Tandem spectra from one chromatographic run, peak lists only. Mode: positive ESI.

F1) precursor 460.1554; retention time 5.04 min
185.109[43]
201.103[167]
213.102[1000]
214.107[54]
228.038[34]
230.056[495]
242.056[562]
419.166[47]
442.151[760]
442.185[422]

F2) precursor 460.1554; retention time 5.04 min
185.107[163]
201.103[44]
213.102[1000]
214.105[30]
230.056[430]
230.090[38]
242.056[430]
271.110[27]
396.177[31]
442.185[53]

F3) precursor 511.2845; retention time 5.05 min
120.081[43]
171.149[20]
199.144[57]
219.149[25]
247.143[58]
265.154[132]
301.191[23]
313.155[429]
346.212[152]
511.292[1000]

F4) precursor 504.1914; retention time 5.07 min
158.056[122]
204.064[159]
253.155[248]
279.136[127]
297.145[277]
323.124[126]
398.118[76]
442.195[96]
460.209[1000]
504.198[649]

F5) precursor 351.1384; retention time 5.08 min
187.036[36]
217.046[32]
287.123[45]
333.082[20]
333.134[847]
333.309[17]
334.141[39]
338.046[29]
351.144[1000]

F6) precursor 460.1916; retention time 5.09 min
185.107[110]
213.103[1000]
230.092[173]
414.191[31]
424.175[21]
442.187[229]

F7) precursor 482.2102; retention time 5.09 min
159.117[169]
227.105[369]
255.137[261]
265.122[223]
283.132[589]
301.142[217]
418.199[432]
446.195[1000]
464.204[491]
482.214[190]

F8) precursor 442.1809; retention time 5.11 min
185.108[164]
213.103[1000]
230.093[193]
414.192[21]
424.176[29]
442.187[151]

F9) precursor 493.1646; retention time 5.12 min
197.107[672]
213.102[39]
225.102[591]
270.100[35]
287.103[35]
371.150[1000]
415.137[77]
416.148[193]
475.161[107]
493.172[416]

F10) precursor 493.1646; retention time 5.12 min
58.065[26]
156.081[31]
197.108[1000]
198.110[25]
213.102[121]
225.103[178]
241.096[41]
270.099[44]
287.102[33]
371.149[41]

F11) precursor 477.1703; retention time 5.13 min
185.107[79]
213.102[713]
229.061[127]
241.061[96]
243.113[397]
271.108[1000]
369.171[202]
397.165[290]
441.154[70]
459.166[327]

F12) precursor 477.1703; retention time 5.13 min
182.096[179]
183.092[833]
185.107[856]
197.107[228]
199.123[224]
213.102[218]
225.102[263]
243.113[1000]
271.107[85]
369.170[135]

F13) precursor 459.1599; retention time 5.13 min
213.102[122]
229.061[38]
230.091[20]
241.060[10]
243.112[16]
271.106[83]
397.165[50]
441.154[32]
442.187[450]
459.166[1000]

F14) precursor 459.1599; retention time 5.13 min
185.107[106]
213.102[1000]
229.060[65]
230.092[123]
243.112[238]
271.107[602]
369.169[107]
397.165[193]
442.186[123]
459.164[196]

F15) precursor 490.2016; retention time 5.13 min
215.117[32]
227.118[692]
228.077[63]
228.117[21]
454.187[1000]
472.196[604]

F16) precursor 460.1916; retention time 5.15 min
213.102[156]
230.092[45]
442.188[1000]
443.188[23]
460.193[69]

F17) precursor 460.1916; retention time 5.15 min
185.107[114]
213.103[1000]
214.106[27]
230.093[171]
272.111[30]
414.192[30]
442.188[208]

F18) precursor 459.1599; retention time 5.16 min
167.060[68]
182.096[129]
183.092[689]
185.107[1000]
197.107[124]
199.123[141]
213.102[202]
225.102[165]
243.113[659]
369.169[64]

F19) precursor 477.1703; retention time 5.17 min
182.096[165]
183.092[778]
185.108[847]
197.108[214]
199.123[203]
213.103[243]
225.102[262]
243.113[1000]
271.107[74]
369.170[127]

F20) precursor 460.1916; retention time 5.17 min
213.102[166]
230.092[54]
442.188[1000]
443.191[23]
460.195[69]

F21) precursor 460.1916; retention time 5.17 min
185.108[115]
213.103[1000]
214.105[29]
230.093[168]
271.107[26]
272.110[27]
414.192[30]
442.188[228]

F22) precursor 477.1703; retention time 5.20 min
185.107[83]
213.102[675]
229.060[133]
241.060[86]
243.112[394]
271.108[1000]
369.170[187]
397.166[297]
441.155[70]
459.166[319]

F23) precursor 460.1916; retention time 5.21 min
185.107[163]
213.102[1000]
214.105[27]
230.092[215]
272.110[21]
414.192[33]
442.187[208]

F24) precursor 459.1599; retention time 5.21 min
213.103[133]
214.105[81]
229.059[32]
230.093[27]
271.107[85]
286.154[21]
397.163[42]
441.169[85]
442.188[193]
459.165[1000]

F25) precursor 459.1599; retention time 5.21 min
185.107[153]
213.102[1000]
214.104[193]
229.059[92]
243.112[242]
271.107[596]
369.171[110]
397.165[230]
441.155[94]
459.165[204]

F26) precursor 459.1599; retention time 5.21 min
144.081[127]
182.096[149]
183.091[433]
185.107[1000]
186.109[212]
197.106[142]
199.122[104]
213.102[347]
225.102[155]
243.112[464]

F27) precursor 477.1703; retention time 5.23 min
185.107[75]
213.102[735]
229.061[128]
241.061[89]
243.112[333]
271.108[1000]
369.171[205]
397.166[274]
441.155[76]
459.166[271]

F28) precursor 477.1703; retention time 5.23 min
182.097[140]
183.092[824]
185.108[794]
197.107[218]
199.123[172]
213.103[175]
225.102[209]
243.113[1000]
271.108[80]
369.170[107]

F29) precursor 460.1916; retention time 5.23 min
213.103[193]
230.092[32]
442.187[1000]
443.190[42]
460.191[57]

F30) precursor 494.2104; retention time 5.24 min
159.116[79]
199.112[394]
201.127[178]
227.106[687]
232.096[116]
245.116[1000]
250.107[261]
458.196[157]
476.205[469]
494.216[304]

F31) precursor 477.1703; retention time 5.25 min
185.107[91]
213.102[766]
229.059[145]
241.060[125]
243.112[485]
271.107[1000]
369.170[211]
397.165[267]
431.169[69]
459.165[312]

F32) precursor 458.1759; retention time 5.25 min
185.106[38]
201.102[32]
213.102[1000]
228.077[127]
440.170[715]

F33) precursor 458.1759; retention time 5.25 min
185.107[120]
213.102[1000]
228.077[131]
440.170[33]

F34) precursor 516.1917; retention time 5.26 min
172.073[305]
254.077[159]
255.084[78]
256.094[144]
272.089[785]
279.136[74]
336.122[523]
418.163[82]
472.209[227]
516.199[1000]

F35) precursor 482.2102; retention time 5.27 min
227.106[671]
237.128[381]
255.139[601]
265.119[452]
283.133[604]
301.143[517]
418.202[612]
436.212[371]
446.193[1000]
464.203[537]

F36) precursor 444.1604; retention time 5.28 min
171.091[28]
187.087[25]
199.087[1000]
228.076[260]
240.076[21]
426.155[305]
444.166[39]

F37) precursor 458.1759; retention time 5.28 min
213.102[358]
228.076[119]
440.172[1000]
458.181[46]

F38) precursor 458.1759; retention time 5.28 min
185.108[195]
213.102[1000]
228.077[340]
240.076[28]
440.171[90]

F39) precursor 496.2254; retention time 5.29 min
150.091[312]
196.096[656]
199.112[235]
227.107[807]
245.117[523]
255.136[203]
283.133[665]
460.210[749]
478.221[1000]
496.232[461]

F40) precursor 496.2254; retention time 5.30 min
150.091[278]
196.097[560]
199.112[200]
227.107[615]
245.117[571]
255.139[237]
283.133[628]
460.212[595]
478.223[1000]
496.232[404]

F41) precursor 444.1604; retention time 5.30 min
171.090[32]
187.087[22]
199.087[1000]
228.077[236]
426.156[328]
444.167[43]

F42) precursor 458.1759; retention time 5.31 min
213.103[335]
228.076[103]
440.172[1000]
441.174[26]
458.182[65]

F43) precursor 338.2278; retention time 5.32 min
44.049[37]
62.060[787]
121.065[23]
149.059[416]
277.180[1000]
338.233[184]

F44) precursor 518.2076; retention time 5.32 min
172.072[54]
186.222[40]
191.066[38]
218.078[112]
253.156[500]
297.146[1000]
323.124[65]
341.135[377]
474.223[175]
518.214[284]

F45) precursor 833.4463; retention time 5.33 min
44.049[33]
62.060[944]
149.059[807]
277.180[1000]
278.180[56]
338.233[136]

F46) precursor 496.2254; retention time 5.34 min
150.091[342]
196.097[666]
227.106[577]
245.117[414]
255.139[246]
283.133[640]
301.144[228]
460.212[595]
478.223[1000]
496.233[531]

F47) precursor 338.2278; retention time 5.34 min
44.049[30]
62.060[885]
149.060[409]
277.180[1000]
338.232[202]

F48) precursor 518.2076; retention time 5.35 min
159.118[46]
172.073[162]
218.080[82]
253.156[381]
279.136[30]
297.147[1000]
298.152[27]
323.126[33]
341.135[286]
474.225[269]

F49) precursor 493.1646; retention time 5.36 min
189.065[295]
197.107[509]
225.102[427]
287.102[326]
371.150[605]
413.160[743]
416.146[161]
458.158[325]
475.160[168]
493.172[1000]

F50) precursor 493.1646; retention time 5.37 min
189.065[182]
197.107[1000]
213.102[308]
225.102[168]
241.097[58]
270.099[61]
287.102[195]
371.148[44]
413.158[127]
458.158[56]

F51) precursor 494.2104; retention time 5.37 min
199.112[312]
201.127[132]
210.104[54]
227.106[631]
245.117[1000]
250.108[413]
414.164[53]
458.195[66]
476.206[282]
494.217[435]

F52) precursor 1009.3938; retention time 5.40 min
272.090[196]
472.210[448]
473.211[26]
516.200[1000]
517.201[48]

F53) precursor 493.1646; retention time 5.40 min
197.108[217]
199.112[338]
201.127[136]
227.107[635]
245.117[1000]
250.108[371]
371.151[194]
413.160[188]
476.206[294]
493.170[237]

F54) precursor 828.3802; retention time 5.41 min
272.090[783]
314.100[43]
335.182[638]
335.218[45]
336.187[40]
366.128[37]
410.123[47]
472.209[844]
516.200[1000]
517.204[44]

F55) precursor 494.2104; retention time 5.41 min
199.112[346]
201.127[115]
210.104[39]
227.107[630]
232.096[59]
245.118[1000]
250.108[499]
354.134[34]
458.196[93]
476.207[317]

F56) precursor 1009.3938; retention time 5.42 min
272.089[202]
472.210[404]
516.200[1000]
517.202[45]

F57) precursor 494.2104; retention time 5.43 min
199.112[277]
201.127[116]
210.103[47]
227.106[562]
232.096[52]
245.117[1000]
250.108[484]
458.196[85]
476.206[311]
494.217[406]

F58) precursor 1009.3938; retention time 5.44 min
272.089[200]
472.209[378]
473.212[22]
516.199[1000]
517.200[62]

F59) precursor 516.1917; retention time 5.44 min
172.072[30]
272.089[1000]
314.099[38]
349.162[20]
410.119[23]
472.209[824]
473.208[34]
516.198[825]

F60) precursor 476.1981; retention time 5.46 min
199.111[130]
210.106[84]
213.101[92]
227.107[262]
232.100[78]
250.107[271]
330.137[87]
440.171[237]
458.194[261]
476.205[1000]

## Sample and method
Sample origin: Penicillium atrosanguineum
Acquired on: 6545 Q-TOF LC/MS
Preparation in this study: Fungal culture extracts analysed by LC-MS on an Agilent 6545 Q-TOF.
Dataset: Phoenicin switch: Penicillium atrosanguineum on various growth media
